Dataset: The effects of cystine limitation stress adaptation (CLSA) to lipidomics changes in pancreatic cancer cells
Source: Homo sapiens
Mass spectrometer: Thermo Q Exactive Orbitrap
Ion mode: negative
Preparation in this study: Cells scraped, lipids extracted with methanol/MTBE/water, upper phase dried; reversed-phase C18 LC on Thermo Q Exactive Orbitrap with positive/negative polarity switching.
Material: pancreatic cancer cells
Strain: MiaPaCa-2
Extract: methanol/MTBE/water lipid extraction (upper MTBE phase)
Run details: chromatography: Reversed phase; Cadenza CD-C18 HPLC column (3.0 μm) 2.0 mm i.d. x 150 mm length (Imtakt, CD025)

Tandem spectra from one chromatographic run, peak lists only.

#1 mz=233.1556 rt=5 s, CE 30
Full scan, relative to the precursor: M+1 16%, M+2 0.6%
strong (>30%): 233.155
weak (<5%): 83.051 96.971 100.927 115.922 116.922 164.945 186.947

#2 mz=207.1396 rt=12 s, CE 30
strong (>30%): 162.984 207.140
medium (5-30%): 61.988 103.921 118.994 160.948
weak (<5%): 123.947 160.941

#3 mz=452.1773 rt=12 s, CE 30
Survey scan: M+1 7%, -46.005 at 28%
strong (>30%): 61.988

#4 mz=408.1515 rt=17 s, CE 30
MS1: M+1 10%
strong (>30%): 61.988
medium (5-30%): 69.072 69.074

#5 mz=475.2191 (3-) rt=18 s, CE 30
strong (>30%): 112.987 187.997 249.150 257.094 272.112 321.827 451.569 514.302 585.459 650.573 1027.827 1121.884

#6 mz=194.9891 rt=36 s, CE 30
strong (>30%): 130.993
medium (5-30%): 92.930

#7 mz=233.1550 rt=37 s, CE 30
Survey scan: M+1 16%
strong (>30%): 233.155
weak (<5%): 83.051 96.971 116.922 164.928 164.958 186.947

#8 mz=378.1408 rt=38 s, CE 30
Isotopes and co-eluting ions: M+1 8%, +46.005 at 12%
strong (>30%): 61.988
medium (5-30%): 174.957 197.987
weak (<5%): 62.896 171.913 260.777 290.364

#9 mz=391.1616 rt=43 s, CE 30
strong (>30%): 61.988 87.009
medium (5-30%): 50.991 84.987 95.051 97.067 112.987 177.104 226.982 227.913 242.989 266.987 320.877 353.048

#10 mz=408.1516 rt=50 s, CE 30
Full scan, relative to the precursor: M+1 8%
strong (>30%): 61.988
weak (<5%): 87.009 188.942 214.139 380.950

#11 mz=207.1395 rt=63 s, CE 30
strong (>30%): 162.984 207.140
medium (5-30%): 118.994 160.948
weak (<5%): 61.988 103.921

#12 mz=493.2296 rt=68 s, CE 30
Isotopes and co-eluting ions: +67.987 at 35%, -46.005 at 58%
strong (>30%): 61.988
medium (5-30%): 63.014 72.975 75.019 87.009 94.068 95.051 113.062 146.026 146.123 151.017 159.067 182.988 187.981 191.009 204.114 308.764 332.858 344.691 420.464 445.777 453.929 481.870
